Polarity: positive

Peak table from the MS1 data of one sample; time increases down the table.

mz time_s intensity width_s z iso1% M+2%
105.973 3 3.0e0 4 - - -
100.932 3 3.0e0 2 - - -
100.515 4 4.1e0 3 - - -
129.056 4 3.0e0 5 - - -
126.971 5 3.0e0 3 - - -
102.089 6 6.1e0 4 - - -
156.959 6 5.1e0 5 - - -
259.875 6 3.4e0 6 - - -
139.033 7 6.1e0 4 - - -
201.032 7 3.0e0 3 - - -
117.937 8 2.2e1 8 - - -
112.955 9 1.4e1 7 - - -
179.067 9 6.1e0 4 - - -
135.960 9 4.1e0 4 - - -
208.949 10 6.1e0 3 - - -
135.938 10 5.5e0 4 - - -
158.965 10 8.0e1 32 - - -
130.965 11 5.7e1 5 - - -
143.024 11 3.0e0 3 - - -
114.073 11 8.1e0 10 - - -
304.919 11 2.0e0 4 - - -
303.875 12 5.1e0 4 - - -
101.967 13 6.1e0 4 - - -
107.072 13 3.0e0 4 - - -
102.090 15 7.1e0 2 - - -
158.005 15 3.0e0 5 - - -
183.964 16 4.1e0 4 - - -
129.033 16 4.1e0 4 - - -
142.961 17 1.1e1 4 - - -
163.936 18 6.1e0 2 - - -
115.956 18 4.1e0 4 - - -
143.966 20 2.6e1 8 - - -
153.947 20 4.1e0 7 - - -
163.945 21 1.0e1 3 - - -
139.981 21 1.4e1 4 - - -
149.962 21 7.6e0 3 - - -
157.029 21 5.1e0 5 - - -
114.069 22 6.9e0 8 - - -
128.029 22 4.1e0 4 - - -
117.928 24 1.7e1 4 - - -
186.965 24 2.1e1 6 - - -
130.969 25 4.7e1 6 - - -
160.980 25 2.0e0 5 - - -
111.030 26 8.1e0 4 - - -
114.972 26 1.1e1 3 - - -
112.962 27 1.2e1 5 - - -
114.075 28 8.1e0 3 - - -
115.963 28 6.1e0 5 - - -
135.950 28 1.4e1 8 - - -
114.975 29 9.6e0 5 - - -
258.866 30 6.1e0 3 - - -
203.030 30 3.1e0 3 - - -
105.948 30 2.0e0 4 - - -
131.931 31 7.1e0 6 - - -
124.956 31 3.0e0 6 - - -
128.951 32 4.3e1 11 - - -
146.963 32 5.1e0 4 - - -
163.121 32 4.1e0 2 - - -
159.960 32 7.1e0 5 - - -
130.969 33 5.0e1 12 - - -
114.073 33 6.7e0 4 - - -
142.968 33 1.2e1 7 - - -
156.970 33 6.1e0 5 - - -
107.959 39 1.0e1 4 - - -
146.168 41 5.2e1 4 - - -
100.026 42 8.8e1 4 - - -
301.907 42 6.4e1 3 - - -
123.043 42 6.3e1 5 - - -
243.017 42 6.2e1 3 - - -
900.806 42 3.5e1 4 - - -
110.265 42 2.5e1 3 - - -
913.782 42 1.5e1 3 - - -
214.920 43 1.0e2 4 - - -
270.953 43 1.0e2 4 - - -
613.866 43 1.0e2 3 - - -
215.918 43 8.4e1 4 - - -
256.943 43 8.0e1 4 - - -
452.900 43 6.8e1 2 - - -
442.876 43 6.4e1 2 - - -
105.000 43 5.7e1 5 - - -
133.002 43 5.1e1 5 - - -
558.853 43 4.2e1 3 - - -
152.039 43 3.9e1 3 - - -
569.842 43 3.2e1 4 - - -
116.988 43 3.2e1 3 - - -
203.972 43 2.6e1 5 - - -
536.871 43 1.9e1 3 - - -
524.905 43 1.0e2 4 - - -
269.954 43 9.6e1 5 - - -
244.874 43 7.0e1 4 - - -
241.996 43 3.7e1 4 - - -
232.930 43 3.4e1 3 - - -
153.034 43 2.9e1 3 - - -
102.020 43 1.3e1 4 - - -
528.888 44 5.7e1 4 - - -
725.869 44 3.2e1 3 - - -
151.952 44 2.3e1 2 - - -
696.657 47 7.0e1 2 - - -
210.886 48 5.5e1 3 - - -
310.828 51 1.1e2 3 - - -
